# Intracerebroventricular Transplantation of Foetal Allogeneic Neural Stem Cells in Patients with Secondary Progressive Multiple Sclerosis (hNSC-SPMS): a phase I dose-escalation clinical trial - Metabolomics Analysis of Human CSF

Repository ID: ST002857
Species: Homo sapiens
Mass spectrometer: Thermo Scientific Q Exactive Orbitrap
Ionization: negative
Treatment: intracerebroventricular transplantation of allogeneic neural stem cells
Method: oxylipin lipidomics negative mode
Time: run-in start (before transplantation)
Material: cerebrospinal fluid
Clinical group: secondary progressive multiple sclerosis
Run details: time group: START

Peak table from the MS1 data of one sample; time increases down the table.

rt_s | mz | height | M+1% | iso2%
60 | 164.9265 | 1.2e5 | - | -
60 | 357.9244 | 7.1e4 | - | -
60 | 293.8826 | 5.0e4 | - | -
60 | 166.9235 | 4.5e4 | - | -
60 | 213.0253 | 4.5e4 | - | -
60 | 150.9879 | 3.7e4 | - | -
60 | 200.9487 | 3.5e4 | - | -
60 | 411.9588 | 3.0e4 | - | -
60 | 311.9429 | 2.7e4 | - | -
60 | 223.1198 | 2.7e4 | - | -
60 | 189.8632 | 2.1e4 | - | -
61 | 248.9605 | 9.3e4 | - | -
61 | 136.8935 | 6.9e4 | - | -
61 | 291.8853 | 6.9e4 | - | -
61 | 183.8973 | 4.9e4 | - | -
61 | 585.9816 | 3.8e4 | - | -
61 | 379.9064 | 3.2e4 | - | -
61 | 301.9140 | 2.4e4 | - | -
61 | 236.9121 | 2.2e4 | - | -
61 | 660.0006 | 2.5e4 | - | -
62 | 267.9290 | 8.2e4 | - | -
62 | 335.9166 | 6.1e4 | - | -
62 | 180.8990 | 6.1e4 | - | -
62 | 225.8972 | 3.4e4 | - | -
62 | 341.9080 | 2.6e4 | - | -
62 | 258.9161 | 2.2e4 | - | -
62 | 232.9148 | 2.2e4 | - | -
62 | 596.0105 | 2.1e4 | - | -
62 | 280.9894 | 6.3e4 | - | -
62 | 182.8998 | 2.1e4 | - | -
62 | 251.8855 | 2.0e4 | - | -
62 | 136.9313 | 3.4e4 | - | -
62 | 156.9585 | 3.3e4 | - | -
62 | 187.1334 | 2.2e4 | - | -
63 | 139.9070 | 4.0e4 | - | -
63 | 136.9088 | 4.8e4 | - | -
63 | 197.9018 | 2.8e4 | - | -
64 | 158.0814 | 5.5e4 | - | -
64 | 137.0457 | 2.8e4 | - | -
64 | 176.0459 | 2.2e4 | - | -
64 | 310.9312 | 2.7e4 | - | -
65 | 196.9713 | 2.0e4 | - | -
65 | 236.1404 | 4.5e4 | - | -
65 | 261.9782 | 2.6e4 | - | -
65 | 207.1247 | 2.2e4 | - | -
66 | 185.0425 | 2.1e5 | - | -
66 | 175.0136 | 1.7e5 | - | -
66 | 229.0690 | 1.5e5 | - | -
66 | 188.9857 | 5.8e4 | - | -
66 | 177.0107 | 5.8e4 | - | -
66 | 247.0137 | 5.7e4 | - | -
66 | 383.9764 | 4.2e4 | - | -
66 | 257.1012 | 4.2e4 | - | -
66 | 206.9513 | 4.2e4 | - | -
66 | 243.0846 | 3.3e4 | - | -
66 | 237.0144 | 2.7e4 | - | -
66 | 219.9785 | 2.5e4 | - | -
66 | 202.1080 | 2.3e4 | - | -
66 | 216.9802 | 3.6e4 | - | -
66 | 209.9495 | 3.5e4 | - | -
66 | 175.9882 | 2.5e4 | - | -
66 | 259.9990 | 2.5e4 | - | -
66 | 242.1046 | 2.2e4 | - | -
66 | 250.1198 | 2.1e4 | - | -
66 | 286.9698 | 2.3e4 | - | -
66 | 274.1315 | 2.3e4 | - | -
66 | 252.1354 | 2.2e4 | - | -
66 | 150.0119 | 2.2e4 | - | -
66 | 180.9232 | 2.0e4 | - | -
67 | 135.0665 | 2.9e4 | - | -
67 | 183.0666 | 2.5e4 | - | -
67 | 260.1155 | 2.2e4 | - | -
67 | 214.0733 | 2.2e4 | - | -
67 | 191.0566 | 2.9e4 | - | -
67 | 200.0935 | 2.6e4 | - | -
67 | 231.9675 | 2.2e4 | - | -
67 | 195.0882 | 2.2e4 | - | -
68 | 595.1212 | 2.3e4 | - | -
68 | 156.0657 | 4.0e4 | - | -
68 | 397.8888 | 3.6e4 | - | -
68 | 186.8650 | 2.2e4 | - | -
68 | 174.0773 | 2.2e4 | - | -
68 | 137.0458 | 2.2e4 | - | -
69 | 172.9906 | 1.3e5 | - | -
69 | 168.0658 | 3.0e4 | - | -
69 | 137.0234 | 2.8e4 | - | -
69 | 122.0236 | 2.4e4 | - | -
69 | 112.9980 | 2.3e4 | - | -
69 | 263.1039 | 1.3e5 | - | -
69 | 131.0352 | 1.2e5 | - | -
69 | 203.0010 | 2.4e4 | - | -
69 | 241.1093 | 2.1e4 | - | -
70 | 187.0137 | 2.8e4 | - | -
70 | 125.8984 | 2.5e4 | - | -
70 | 228.0889 | 2.2e4 | - | -
70 | 171.9460 | 2.0e4 | - | -
70 | 244.9975 | 4.7e4 | - | -
70 | 241.1193 | 3.8e4 | - | -
70 | 158.0351 | 2.5e4 | - | -
70 | 108.0554 | 2.4e4 | - | -
70 | 207.1247 | 2.0e4 | - | -
70 | 131.0431 | 2.0e4 | - | -
71 | 241.0695 | 2.3e4 | - | -
71 | 169.0862 | 2.1e4 | - | -
71 | 122.0712 | 2.7e4 | - | -
71 | 116.0341 | 2.0e4 | - | -
72 | 237.1357 | 2.0e4 | - | -
72 | 326.9035 | 2.4e4 | - | -
72 | 256.1205 | 2.4e4 | - | -
72 | 584.1385 | 2.1e4 | - | -
72 | 297.9010 | 3.3e4 | - | -
72 | 123.9453 | 2.0e4 | - | -
73 | 150.9819 | 3.7e4 | - | -
73 | 227.0040 | 3.0e4 | - | -
73 | 391.0733 | 2.1e4 | - | -
73 | 572.1124 | 2.1e4 | - | -
73 | 177.0398 | 2.1e4 | - | -
73 | 225.0074 | 2.7e5 | - | -
73 | 179.0707 | 2.2e4 | - | -
74 | 226.0067 | 4.6e4 | - | -
74 | 328.9040 | 3.5e4 | - | -
74 | 178.0504 | 2.6e4 | - | -
74 | 281.9501 | 2.2e4 | - | -
75 | 197.0425 | 5.2e4 | - | -
75 | 261.9143 | 5.0e4 | - | -
75 | 198.9359 | 2.5e4 | - | -
75 | 140.0107 | 2.3e4 | - | -
75 | 125.8987 | 2.1e4 | - | -
75 | 257.1759 | 2.1e4 | - | -
75 | 136.8933 | 4.4e4 | - | -
75 | 229.8741 | 2.0e4 | - | -
76 | 144.9583 | 4.3e4 | - | -
76 | 329.9014 | 4.0e4 | - | -
76 | 180.9232 | 2.5e4 | - | -
76 | 341.9081 | 2.1e4 | - | -
76 | 323.8847 | 2.0e4 | - | -
77 | 596.0105 | 2.7e4 | - | -
77 | 156.0769 | 2.3e4 | - | -
77 | 116.0341 | 2.0e4 | - | -
77 | 254.9265 | 3.2e4 | - | -
77 | 143.0340 | 2.0e4 | - | -
78 | 136.8934 | 4.5e4 | - | -
78 | 196.9713 | 2.1e4 | - | -
78 | 292.9871 | 2.0e4 | - | -
79 | 339.9197 | 3.2e4 | - | -
79 | 131.0702 | 1.4e5 | - | -
79 | 199.0579 | 2.7e4 | - | -
79 | 396.8911 | 2.4e4 | - | -
80 | 241.1093 | 2.0e4 | - | -
80 | 178.9771 | 1.5e5 | - | -
81 | 271.2282 | 2.2e4 | - | -
81 | 226.9658 | 2.7e4 | - | -
81 | 260.9163 | 2.4e4 | - | -
81 | 176.9978 | 2.2e4 | - | -
81 | 256.1206 | 2.2e4 | - | -
81 | 141.0547 | 2.1e4 | - | -
81 | 134.9868 | 2.0e4 | - | -
81 | 587.9787 | 2.1e4 | - | -
82 | 152.9776 | 5.7e4 | - | -
82 | 307.8561 | 3.0e4 | - | -
82 | 297.2438 | 2.4e4 | - | -
83 | 153.1024 | 7.3e4 | - | -
83 | 169.0974 | 7.2e4 | - | -
83 | 164.9562 | 5.6e4 | - | -
83 | 209.1291 | 3.2e4 | - | -
83 | 365.8883 | 2.9e4 | - | -
83 | 263.1516 | 2.1e4 | - | -
83 | 190.9278 | 1.4e5 | - | -
83 | 102.9475 | 5.9e4 | - | -
83 | 146.0813 | 3.8e4 | - | -
83 | 186.9289 | 3.8e4 | - | -
83 | 184.0973 | 3.0e4 | - | -
83 | 132.0656 | 2.9e4 | - | -
83 | 152.9036 | 2.3e4 | - | -
83 | 264.1355 | 2.1e4 | - | -
83 | 125.8987 | 2.0e4 | - | -
83 | 143.0452 | 9.4e4 | - | -
83 | 179.9356 | 7.4e4 | - | -
83 | 124.0392 | 6.4e4 | - | -
83 | 154.0864 | 5.3e4 | - | -
83 | 182.0816 | 3.7e4 | - | -
84 | 310.8545 | 3.1e4 | - | -
84 | 155.9019 | 2.2e4 | - | -
84 | 146.9376 | 1.7e5 | - | -
84 | 235.9260 | 1.3e5 | - | -
84 | 237.1357 | 2.0e4 | - | -
85 | 181.8968 | 3.2e4 | - | -
85 | 251.1152 | 2.0e4 | - | -
85 | 207.9308 | 1.4e5 | - | -
85 | 249.9782 | 2.9e4 | - | -
85 | 223.3761 | 2.0e4 | - | -
85 | 303.9889 | 3.9e4 | - | -
85 | 206.9723 | 3.8e4 | - | -
85 | 210.1244 | 3.3e4 | - | -
85 | 183.9121 | 3.0e4 | - | -
85 | 213.1241 | 2.4e4 | - | -
85 | 190.9493 | 2.3e4 | - | -
85 | 123.9453 | 2.3e4 | - | -
85 | 309.8566 | 2.0e4 | - | -
86 | 140.0706 | 1.2e5 | - | -
86 | 235.9444 | 1.1e5 | - | -
86 | 233.9466 | 3.9e4 | - | -
86 | 225.1242 | 3.2e4 | - | -
86 | 585.9817 | 2.9e4 | - | -
86 | 211.1085 | 2.9e4 | - | -
86 | 189.0075 | 3.6e4 | - | -
86 | 257.9137 | 2.8e4 | - | -
86 | 122.0599 | 2.3e4 | - | -
86 | 154.9953 | 2.0e4 | - | -
87 | 207.1135 | 4.0e4 | - | -
87 | 246.1249 | 2.4e4 | - | -
87 | 108.0442 | 7.1e4 | - | -
87 | 156.0769 | 2.4e4 | - | -
87 | 172.0972 | 2.3e4 | - | -
87 | 128.0706 | 3.1e4 | - | -
87 | 252.1355 | 2.4e4 | - | -
87 | 184.1085 | 2.0e4 | - | -
88 | 183.1132 | 5.2e4 | - | -
88 | 222.1245 | 4.8e4 | - | -
88 | 248.1405 | 3.2e4 | - | -
88 | 175.9587 | 2.5e4 | - | -
88 | 114.0741 | 2.3e4 | - | -
88 | 187.9412 | 2.0e4 | - | -
89 | 146.0238 | 4.3e4 | - | -
89 | 136.8935 | 4.2e4 | - | -
89 | 188.9486 | 4.1e4 | - | -
89 | 255.1351 | 3.4e4 | - | -
89 | 140.0819 | 3.1e4 | - | -
89 | 144.0446 | 2.2e4 | - | -
89 | 391.0733 | 2.2e4 | - | -
89 | 584.1386 | 2.2e4 | - | -
89 | 431.1237 | 2.0e4 | - | -
89 | 127.0865 | 2.2e5 | - | -
89 | 137.0710 | 2.0e5 | - | -
89 | 302.9957 | 5.1e4 | - | -
89 | 551.1483 | 2.5e4 | - | -
89 | 256.1303 | 2.3e4 | - | -
89 | 303.9113 | 2.0e4 | - | -
89 | 315.9488 | 7.6e4 | - | -
89 | 300.9996 | 5.4e4 | - | -
89 | 355.9691 | 4.6e4 | - | -
89 | 284.9556 | 4.2e4 | - | -
89 | 139.0866 | 3.0e4 | - | -
89 | 264.1355 | 2.1e4 | - | -
90 | 312.9509 | 1.7e5 | 11 | -
90 | 411.9589 | 1.5e5 | 18 | -
90 | 311.9429 | 1.4e5 | - | -
90 | 479.9703 | 5.2e4 | - | -
90 | 302.9219 | 2.5e4 | - | -
90 | 469.9414 | 2.5e4 | - | -
90 | 214.0246 | 2.3e4 | - | -
90 | 257.1759 | 2.2e4 | - | -
90 | 214.0982 | 2.1e4 | - | -
90 | 167.0193 | 1.2e5 | - | -
90 | 357.9485 | 6.8e4 | - | -
90 | 403.9721 | 4.4e4 | - | -
90 | 328.9950 | 3.4e4 | - | -
90 | 291.8845 | 3.3e4 | - | -
90 | 283.9479 | 3.1e4 | - | -
90 | 156.9984 | 2.2e4 | - | -
90 | 150.9879 | 2.1e4 | - | -
90 | 275.0009 | 2.0e4 | - | -
91 | 213.0253 | 2.2e5 | - | -
91 | 329.9534 | 1.3e5 | - | -
91 | 301.9140 | 5.3e4 | - | -
91 | 170.0927 | 4.4e4 | - | -
91 | 255.9528 | 3.6e4 | - | -
91 | 573.1090 | 2.1e4 | - | -
91 | 744.1407 | 2.0e4 | - | -
91 | 151.0867 | 6.0e4 | - | -
91 | 347.9198 | 2.5e4 | - | -
91 | 202.9644 | 2.2e4 | - | -
91 | 205.0978 | 2.6e4 | - | -
92 | 163.0868 | 7.3e4 | - | -
92 | 234.1247 | 3.9e4 | - | -
92 | 258.1360 | 2.1e4 | - | -
92 | 199.1083 | 2.3e4 | - | -
92 | 239.1401 | 2.0e4 | - | -
94 | 266.1513 | 2.2e4 | - | -
95 | 232.1091 | 3.3e4 | - | -
95 | 137.0457 | 2.5e4 | - | -
95 | 216.8534 | 2.4e4 | - | -
95 | 197.0927 | 5.4e4 | - | -
95 | 170.0815 | 2.4e4 | - | -
96 | 197.9018 | 2.3e4 | - | -
96 | 126.0549 | 1.5e5 | - | -
96 | 281.9051 | 2.2e4 | - | -
97 | 169.0611 | 4.4e4 | - | -
97 | 198.0880 | 3.8e4 | - | -
97 | 183.9122 | 3.4e4 | - | -
97 | 297.9008 | 2.6e4 | - | -
97 | 167.0818 | 1.0e5 | - | -
97 | 168.1134 | 5.6e4 | - | -
97 | 222.0883 | 4.1e4 | - | -
97 | 237.0991 | 2.5e4 | - | -
97 | 182.0928 | 8.3e4 | - | -
97 | 118.9650 | 2.7e4 | - | -
97 | 223.1085 | 2.4e4 | - | -
97 | 239.1401 | 2.2e4 | - | -
97 | 265.1309 | 2.2e4 | - | -
97 | 327.9223 | 2.0e4 | - | -
98 | 209.0928 | 3.4e4 | - | -
98 | 143.0816 | 3.3e4 | - | -
98 | 181.0612 | 2.5e4 | - | -
98 | 198.9358 | 2.4e4 | - | -
98 | 596.0102 | 2.3e4 | - | -
98 | 132.0444 | 2.5e4 | - | -
98 | 155.0817 | 1.4e5 | - | -
98 | 127.8691 | 2.7e4 | - | -
99 | 210.0881 | 3.9e4 | - | -
99 | 154.0500 | 3.6e4 | - | -
99 | 217.0725 | 2.3e4 | - | -
99 | 196.0722 | 2.3e4 | - | -
99 | 181.0721 | 2.2e4 | - | -
99 | 391.0731 | 2.1e4 | - | -
99 | 168.0770 | 8.3e4 | - | -
99 | 218.0933 | 4.3e4 | - | -
99 | 212.1038 | 3.3e4 | - | -
99 | 257.9136 | 3.0e4 | - | -
99 | 204.9656 | 2.3e4 | - | -
100 | 105.0445 | 7.5e4 | - | -
100 | 227.1038 | 2.0e4 | - | -
100 | 181.0976 | 7.7e4 | - | -
100 | 200.0824 | 2.3e4 | - | -
100 | 135.0189 | 2.1e4 | - | -
100 | 141.0547 | 2.1e4 | - | -
100 | 208.0724 | 2.0e4 | - | -
100 | 187.0064 | 2.6e5 | - | -
100 | 153.0660 | 9.6e4 | - | -
100 | 183.0768 | 7.3e4 | - | -
100 | 111.0551 | 5.6e4 | - | -
100 | 309.8566 | 2.5e4 | - | -
100 | 175.0869 | 2.3e4 | - | -
100 | 263.1516 | 2.3e4 | - | -
101 | 247.1200 | 5.1e4 | - | -
101 | 207.0884 | 4.4e4 | - | -
101 | 193.0977 | 4.1e4 | - | -
101 | 149.0347 | 3.0e4 | - | -
101 | 155.9019 | 2.4e4 | - | -
101 | 237.1357 | 2.2e4 | - | -
101 | 246.1249 | 2.1e4 | - | -
101 | 277.1308 | 2.0e4 | - | -
101 | 141.0659 | 9.5e4 | - | -
101 | 202.1080 | 2.9e4 | - | -
101 | 117.0446 | 2.7e4 | - | -
101 | 365.8883 | 2.3e4 | - | -
102 | 208.1087 | 7.3e4 | - | -
102 | 181.8968 | 3.1e4 | - | -
102 | 223.1197 | 2.8e4 | - | -
102 | 241.8921 | 2.4e4 | - | -
102 | 188.0097 | 2.2e4 | - | -
102 | 191.0820 | 3.5e4 | - | -
102 | 263.1152 | 2.1e4 | - | -
102 | 184.1084 | 2.1e4 | - | -
102 | 221.1041 | 6.3e4 | - | -
102 | 238.1197 | 2.6e4 | - | -
102 | 116.0341 | 2.3e4 | - | -
102 | 140.0342 | 2.1e4 | - | -
103 | 145.9298 | 4.6e4 | - | -
103 | 260.1155 | 2.8e4 | - | -
103 | 169.0861 | 2.0e4 | - | -
103 | 201.0876 | 2.0e4 | - | -
103 | 171.0767 | 3.9e4 | - | -
103 | 185.0925 | 3.1e4 | - | -
103 | 108.0554 | 2.5e4 | - | -
103 | 186.0666 | 2.2e4 | - | -
104 | 138.0550 | 1.2e5 | - | -
104 | 233.1043 | 5.7e4 | - | -
104 | 239.9030 | 5.2e4 | - | -
104 | 151.0391 | 3.7e4 | - | -
104 | 195.0882 | 2.6e4 | - | -
104 | 271.2281 | 2.1e4 | - | -
104 | 177.0662 | 3.7e4 | - | -
104 | 122.0712 | 2.9e4 | - | -
104 | 136.0157 | 2.6e4 | - | -
104 | 229.0687 | 2.5e4 | - | -
104 | 123.9453 | 2.3e4 | - | -
105 | 127.0137 | 3.1e4 | - | -
105 | 158.0351 | 2.6e4 | - | -
105 | 147.0289 | 2.0e4 | - | -
105 | 161.8932 | 4.3e4 | - | -
105 | 204.0774 | 3.6e4 | - | -
105 | 191.0567 | 3.6e4 | - | -
105 | 196.8942 | 3.5e4 | - | -
106 | 123.0552 | 2.3e5 | - | -
106 | 149.0710 | 1.5e5 | - | -
106 | 206.0931 | 9.9e4 | - | -
106 | 119.0336 | 7.4e4 | - | -
106 | 157.0610 | 4.9e4 | - | -
106 | 195.0770 | 3.7e4 | - | -
106 | 164.9303 | 3.4e4 | - | -
106 | 163.0506 | 2.5e4 | - | -
106 | 150.0663 | 3.0e5 | - | -
106 | 125.0709 | 2.0e5 | - | -
106 | 135.0553 | 9.2e4 | - | -
106 | 236.1040 | 4.1e4 | - | -
106 | 129.0658 | 3.9e4 | - | -
106 | 249.1357 | 3.2e4 | - | -
106 | 172.0508 | 2.9e4 | - | -
106 | 251.1150 | 2.7e4 | - | -
